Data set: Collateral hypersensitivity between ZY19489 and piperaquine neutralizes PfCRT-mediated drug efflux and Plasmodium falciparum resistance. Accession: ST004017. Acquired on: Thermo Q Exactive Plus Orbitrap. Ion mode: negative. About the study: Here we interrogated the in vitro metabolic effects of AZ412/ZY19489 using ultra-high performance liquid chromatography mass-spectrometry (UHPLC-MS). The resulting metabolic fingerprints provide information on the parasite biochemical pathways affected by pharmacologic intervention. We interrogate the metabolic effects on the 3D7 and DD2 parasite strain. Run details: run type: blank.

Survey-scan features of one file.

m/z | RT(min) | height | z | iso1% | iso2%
217.003 | 12.33 | 1.4e6 | - | - | -
159.103 | 12.33 | 9.8e5 | - | - | -
155.072 | 12.33 | 8.6e5 | - | - | -
232.119 | 12.34 | 5.6e5 | - | - | -
172.098 | 12.46 | 9.5e5 | - | - | -
172.098 | 12.60 | 1.0e6 | - | - | -
141.056 | 12.60 | 8.0e5 | 1 | 8 | -
159.103 | 12.73 | 9.9e5 | - | - | -
141.017 | 12.79 | 1.9e6 | - | - | -
172.098 | 12.79 | 1.2e6 | - | - | -
141.017 | 12.86 | 1.6e6 | - | - | -
159.103 | 12.90 | 1.1e6 | - | - | -
191.093 | 13.12 | 2.5e6 | 1 | 9 | 1
155.072 | 13.18 | 9.5e5 | - | - | -
157.087 | 13.18 | 7.1e5 | - | - | -
214.182 | 13.28 | 9.5e5 | - | - | -
141.017 | 13.39 | 1.7e6 | - | - | -
145.051 | 13.45 | 6.2e5 | 1 | 7 | -
141.017 | 13.48 | 1.7e6 | - | - | -
141.017 | 13.53 | 1.9e6 | - | - | -
145.087 | 13.53 | 6.3e5 | 1 | 8 | -
172.098 | 13.53 | 6.1e5 | - | - | -
174.957 | 13.59 | 6.0e5 | - | - | -
129.019 | 13.66 | 1.4e6 | - | - | -
191.093 | 13.69 | 3.2e6 | - | - | -
129.019 | 13.70 | 1.7e6 | 1 | 6 | -
159.103 | 13.74 | 1.0e6 | - | - | -
217.003 | 13.75 | 7.6e5 | - | - | -
191.093 | 13.76 | 6.0e6 | - | - | -
161.082 | 13.82 | 6.3e5 | 1 | 8 | -
155.071 | 13.85 | 1.5e6 | - | - | -
141.017 | 13.86 | 1.9e6 | - | - | -
145.051 | 13.86 | 8.0e5 | 1 | 7 | -
157.087 | 13.86 | 7.3e5 | - | - | -
174.957 | 13.93 | 3.2e6 | - | - | -
159.103 | 13.94 | 1.0e6 | - | - | -
155.071 | 13.95 | 1.9e6 | - | - | -
174.957 | 13.98 | 7.8e6 | - | - | -
156.946 | 13.98 | 8.5e5 | - | - | -
297.134 | 13.99 | 7.6e5 | 1 | 16 | -
191.093 | 14.00 | 1.5e6 | - | - | -
174.957 | 14.02 | 6.0e7 | - | - | -
156.946 | 14.02 | 5.2e6 | - | - | -
200.953 | 14.02 | 7.9e5 | - | - | -
372.903 | 14.02 | 6.2e5 | - | - | -
196.939 | 14.02 | 5.9e5 | - | - | -
143.071 | 14.04 | 1.1e6 | 1 | 8 | -
138.971 | 14.05 | 8.0e5 | - | - | -
214.969 | 14.05 | 5.6e5 | - | - | -
358.907 | 14.07 | 2.3e6 | 1 | 2 | 2
200.953 | 14.07 | 1.8e6 | - | - | -
357.910 | 14.07 | 5.4e5 | - | - | -
174.956 | 14.08 | 1.0e8 | 1 | 1 | 1
350.921 | 14.08 | 4.9e7 | 1 | 3 | 3
526.885 | 14.08 | 2.0e7 | 1 | 3 | 3
156.946 | 14.08 | 1.3e7 | 1 | 1 | 1
702.849 | 14.08 | 5.2e6 | 1 | 5 | 4
550.843 | 14.08 | 9.6e5 | 1 | 5 | -
878.814 | 14.08 | 7.5e5 | 1 | 11 | -
534.870 | 14.08 | 7.2e5 | - | - | -
726.807 | 14.08 | 6.4e5 | 1 | 7 | 6
374.879 | 14.09 | 2.0e6 | 1 | 3 | 2
143.071 | 14.09 | 1.1e6 | - | - | -
157.087 | 14.12 | 5.9e5 | - | - | -
214.181 | 14.16 | 1.1e6 | - | - | -
403.832 | 14.17 | 6.7e5 | - | - | -
201.077 | 14.22 | 1.5e6 | 1 | 14 | -
214.181 | 14.24 | 1.4e6 | 1 | 13 | -
196.939 | 14.24 | 6.1e5 | - | - | -
157.087 | 14.25 | 1.2e6 | - | - | -
155.071 | 14.28 | 3.4e6 | - | - | -
194.927 | 14.28 | 1.4e6 | - | - | -
272.924 | 14.29 | 2.9e6 | - | - | -
173.082 | 14.29 | 1.5e6 | - | - | -
155.071 | 14.31 | 5.9e6 | - | - | -
156.946 | 14.32 | 3.9e6 | - | - | -
173.082 | 14.32 | 1.4e6 | - | - | -
272.924 | 14.33 | 3.7e6 | 1 | 1 | 4
194.927 | 14.33 | 3.6e6 | - | - | -
115.040 | 14.33 | 1.4e6 | 1 | 6 | -
448.889 | 14.33 | 7.4e5 | - | - | -
111.082 | 14.37 | 2.6e6 | - | - | -
218.140 | 14.37 | 9.5e5 | - | - | -
155.071 | 14.39 | 1.2e7 | 1 | 10 | -
111.082 | 14.39 | 2.6e6 | - | - | -
191.093 | 14.42 | 9.9e5 | - | - | -
111.082 | 14.43 | 2.8e6 | 1 | 8 | -
131.071 | 14.43 | 8.9e5 | 1 | 8 | -
155.071 | 14.44 | 1.2e7 | - | - | -
165.019 | 14.45 | 1.6e6 | - | - | -
174.957 | 14.46 | 2.2e7 | - | - | -
156.946 | 14.46 | 2.5e6 | - | - | -
173.082 | 14.47 | 1.6e6 | - | - | -
165.019 | 14.48 | 2.8e6 | 1 | 9 | -
189.077 | 14.50 | 5.7e5 | 1 | 8 | -
171.067 | 14.51 | 7.5e5 | 1 | 9 | -
173.082 | 14.52 | 2.4e6 | 1 | 9 | -
175.097 | 14.56 | 5.4e6 | 1 | 9 | 1
218.140 | 14.56 | 8.6e5 | - | - | -
145.087 | 14.57 | 2.2e6 | - | - | -
174.957 | 14.62 | 1.4e7 | - | - | -
145.087 | 14.62 | 5.7e6 | 1 | 8 | -
143.035 | 14.62 | 1.4e6 | - | - | -
145.087 | 14.64 | 5.3e6 | 1 | 9 | 1
286.239 | 14.64 | 5.5e5 | 1 | 18 | -
143.035 | 14.65 | 8.3e6 | - | - | -
143.035 | 14.70 | 2.1e7 | 1 | 0 | 1
174.957 | 14.70 | 1.3e7 | - | - | -
144.038 | 14.70 | 1.4e6 | 1 | 2 | -
173.082 | 14.70 | 1.3e6 | - | - | -
214.181 | 14.70 | 6.9e5 | - | - | -
174.957 | 14.74 | 1.1e7 | - | - | -
218.140 | 14.75 | 9.0e5 | - | - | -
143.035 | 14.80 | 5.6e6 | - | - | -
268.119 | 14.81 | 1.8e6 | 1 | 13 | -
211.098 | 14.81 | 7.2e5 | 1 | 12 | -
174.957 | 14.85 | 1.0e7 | - | - | -
156.946 | 14.85 | 1.1e6 | - | - | -
232.155 | 14.85 | 7.6e5 | - | - | -
198.077 | 14.90 | 1.1e6 | 1 | 10 | -
174.957 | 14.92 | 9.3e6 | - | - | -
156.946 | 14.92 | 1.1e6 | - | - | -
357.156 | 14.94 | 9.6e6 | 1 | 20 | 2
297.135 | 14.94 | 5.7e6 | 1 | 16 | 1
343.140 | 14.94 | 1.0e6 | 1 | 17 | -
208.134 | 14.96 | 5.4e5 | 1 | 13 | -
141.017 | 14.97 | 1.3e6 | - | - | -
159.103 | 15.02 | 1.1e6 | - | - | -
155.071 | 15.06 | 3.1e6 | - | - | -
174.957 | 15.08 | 8.5e6 | - | - | -
159.103 | 15.08 | 2.8e6 | - | - | -
156.946 | 15.09 | 9.9e5 | - | - | -
357.156 | 15.10 | 1.2e7 | 1 | 20 | 2
297.134 | 15.10 | 6.1e6 | 1 | 17 | 1
157.087 | 15.10 | 2.4e6 | - | - | -
343.140 | 15.10 | 1.3e6 | 1 | 18 | -
159.103 | 15.13 | 2.0e7 | - | - | -
157.087 | 15.13 | 7.2e6 | - | - | -
286.239 | 15.14 | 5.8e5 | 1 | 19 | -
159.103 | 15.16 | 3.6e7 | 1 | 10 | -
155.072 | 15.16 | 3.4e6 | - | - | -
203.110 | 15.17 | 1.6e6 | 1 | 9 | 46
265.127 | 15.17 | 6.4e5 | 1 | 10 | -
157.087 | 15.18 | 1.5e7 | - | - | -
272.117 | 15.18 | 5.5e5 | 1 | 10 | 21
159.103 | 15.19 | 4.1e7 | 1 | 9 | 1
327.199 | 15.19 | 8.6e5 | 1 | 17 | -
273.113 | 15.19 | 7.4e5 | 1 | 9 | 22
319.213 | 15.19 | 6.2e5 | 1 | 20 | -
155.072 | 15.20 | 7.1e6 | - | - | -
388.271 | 15.20 | 7.0e5 | 1 | 22 | -
157.087 | 15.22 | 1.5e7 | 1 | 0 | 1
158.090 | 15.24 | 1.3e6 | 1 | 5 | -
156.075 | 15.24 | 7.0e5 | 1 | 7 | -
165.019 | 15.26 | 2.2e6 | 1 | 8 | -
156.103 | 15.26 | 1.4e6 | 1 | 9 | -
187.098 | 15.26 | 1.1e6 | - | - | -
156.946 | 15.26 | 9.6e5 | - | - | -
288.182 | 15.27 | 4.3e6 | 1 | 15 | -
160.106 | 15.27 | 1.5e6 | - | - | -
274.166 | 15.27 | 7.2e5 | 1 | 15 | -
121.030 | 15.28 | 5.6e5 | - | - | -
187.098 | 15.32 | 1.3e6 | 1 | 10 | -
457.245 | 15.33 | 1.3e6 | 1 | 23 | 4
455.229 | 15.33 | 7.6e5 | 1 | 23 | -
297.134 | 15.34 | 2.6e7 | 1 | 16 | 1
145.087 | 15.34 | 9.0e6 | - | - | -
231.087 | 15.34 | 9.8e5 | 1 | 10 | -
123.624 | 15.34 | 6.6e5 | - | - | -
357.156 | 15.35 | 7.2e7 | 1 | 19 | 2
174.957 | 15.35 | 1.0e7 | - | - | -
343.140 | 15.35 | 5.6e6 | 1 | 18 | 2
333.111 | 15.35 | 2.2e6 | 1 | 18 | 33
144.067 | 15.35 | 1.5e6 | 1 | 5 | -
156.946 | 15.35 | 1.3e6 | - | - | -
481.084 | 15.35 | 7.2e5 | 1 | 17 | -
385.187 | 15.35 | 6.4e5 | 1 | 20 | -
603.262 | 15.35 | 6.3e5 | 1 | 35 | -
443.229 | 15.36 | 1.3e6 | 1 | 24 | 4
145.087 | 15.38 | 9.7e6 | 1 | 8 | 1
159.103 | 15.38 | 7.5e6 | - | - | -
442.209 | 15.38 | 1.4e6 | 1 | 21 | 3
144.067 | 15.41 | 3.2e6 | 1 | 7 | -
225.113 | 15.43 | 2.0e6 | 1 | 14 | -
157.087 | 15.44 | 3.6e6 | - | - | -
170.082 | 15.47 | 2.2e6 | - | - | -
297.134 | 15.57 | 2.5e7 | 1 | 17 | 1
357.156 | 15.57 | 1.6e7 | 1 | 19 | 2
603.262 | 15.57 | 1.0e6 | 1 | 35 | 7
333.111 | 15.57 | 9.9e5 | 1 | 17 | 32
343.140 | 15.58 | 2.4e6 | 1 | 18 | 6
505.989 | 15.81 | 1.6e6 | 1 | 11 | 3
286.239 | 15.98 | 1.1e6 | 1 | 17 | 2
301.250 | 16.06 | 9.7e5 | 1 | 18 | -
297.135 | 16.20 | 6.6e6 | 1 | 17 | 1
357.156 | 16.20 | 5.4e6 | 1 | 19 | 2
343.140 | 16.20 | 8.9e5 | 1 | 17 | 2
319.213 | 16.61 | 7.8e5 | 1 | 18 | 2
286.239 | 16.67 | 1.1e6 | 1 | 17 | 1
406.282 | 16.71 | 1.0e6 | 1 | 22 | 3
